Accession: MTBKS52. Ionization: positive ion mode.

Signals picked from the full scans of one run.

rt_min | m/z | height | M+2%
0.70 | 200.968 | 3.3e2 | -
0.70 | 213.911 | 3.1e2 | -
0.70 | 111.007 | 2.6e2 | -
0.70 | 638.871 | 1.7e2 | -
0.70 | 114.986 | 1.7e2 | -
0.70 | 641.858 | 1.6e2 | -
0.70 | 268.943 | 1.4e2 | -
0.70 | 183.960 | 1.4e2 | -
0.70 | 384.921 | 1.3e2 | -
0.70 | 201.970 | 1.1e2 | -
0.70 | 672.818 | 1.1e2 | -
0.70 | 414.880 | 9.6e1 | -
0.70 | 415.870 | 8.6e1 | -
0.70 | 270.944 | 7.8e1 | -
0.71 | 109.997 | 7.8e2 | -
0.71 | 182.957 | 4.1e2 | -
0.71 | 223.983 | 4.1e2 | -
0.71 | 140.957 | 2.9e2 | -
0.71 | 413.874 | 1.7e2 | -
0.71 | 382.921 | 1.5e2 | -
0.71 | 184.955 | 1.4e2 | -
0.71 | 225.983 | 1.4e2 | -
0.71 | 224.983 | 1.3e2 | -
0.71 | 299.898 | 1.3e2 | -
0.71 | 202.967 | 9.6e1 | -
0.71 | 410.918 | 8.7e1 | -
0.72 | 112.004 | 2.9e2 | -
0.72 | 254.937 | 2.4e2 | -
0.72 | 128.017 | 1.3e2 | -
0.72 | 151.032 | 1.2e2 | -
0.72 | 112.967 | 1.1e2 | -
0.72 | 214.910 | 8.3e1 | -
0.77 | 426.813 | 1.7e2 | -
0.77 | 678.692 | 1.4e2 | -
0.77 | 594.729 | 1.2e2 | -
0.77 | 846.606 | 1.1e2 | -
0.77 | 1100.480 | 1.0e2 | -
0.78 | 274.866 | 6.1e2 | -
0.78 | 528.743 | 3.1e2 | -
0.78 | 190.907 | 2.5e2 | -
